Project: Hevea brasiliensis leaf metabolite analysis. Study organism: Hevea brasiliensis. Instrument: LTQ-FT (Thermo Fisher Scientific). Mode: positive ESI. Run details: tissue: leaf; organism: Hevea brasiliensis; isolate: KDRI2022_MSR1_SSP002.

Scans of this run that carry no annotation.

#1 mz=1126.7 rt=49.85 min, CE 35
>15%: 1108.6 / 1107.6 / 1068.6 / 1067.6
<15%: 1098.7 / 1066.5 / 1040.7 / 1039.7 / 997.6 / 996.6

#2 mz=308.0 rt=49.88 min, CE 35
>15%: 280.0 / 266.0 / 244.0 / 202.0
<15%: 245.0 / 238.1 / 209.1 / 208.1 / 180.1 / 175.0

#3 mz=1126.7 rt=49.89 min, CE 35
>15%: 1108.7 / 1107.6 / 1068.6 / 1067.7 / 1066.9
<15%: 1098.6 / 1097.7 / 1039.8 / 997.6 / 996.6

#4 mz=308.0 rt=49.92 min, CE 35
>15%: 280.0 / 265.9 / 244.1 / 202.0
<15%: 245.1 / 238.0 / 209.2 / 208.1 / 180.1 / 175.0

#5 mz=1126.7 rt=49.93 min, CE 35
>15%: 1108.7 / 1107.6 / 1068.6 / 1067.7
<15%: 1097.6 / 1066.5 / 1040.7 / 1039.6 / 997.6 / 996.6

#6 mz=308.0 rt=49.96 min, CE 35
>15%: 280.0 / 265.9 / 244.1 / 202.0
<15%: 245.1 / 238.0 / 209.2 / 208.1 / 180.1 / 175.0

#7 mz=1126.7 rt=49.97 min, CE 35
>15%: 1108.7 / 1107.6 / 1068.7 / 1067.8 / 1067.1
<15%: 1098.7 / 1040.7 / 1039.8 / 997.6 / 996.6

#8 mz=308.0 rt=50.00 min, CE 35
>15%: 280.0 / 266.0 / 244.0 / 202.1
<15%: 245.1 / 238.0 / 209.1 / 208.2 / 180.1 / 175.0

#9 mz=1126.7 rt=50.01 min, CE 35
>15%: 1108.6 / 1107.6 / 1068.6 / 1067.7 / 1066.8
<15%: 1098.7 / 1097.7 / 1040.6 / 997.6 / 996.6

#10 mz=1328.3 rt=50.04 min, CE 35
>15%: 1294.8 / 1243.4 / 1081.8 / 950.8 / 823.7 / 808.6 / 718.9

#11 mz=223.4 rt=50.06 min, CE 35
>15%: 197.0 / 195.0 / 188.0 / 187.0 / 160.1 / 159.0
<15%: 206.1 / 205.0 / 196.3 / 180.0

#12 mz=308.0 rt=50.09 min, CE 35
>15%: 280.0 / 266.0 / 244.0 / 202.1
<15%: 245.1 / 238.0 / 209.1 / 208.1 / 180.1 / 175.0
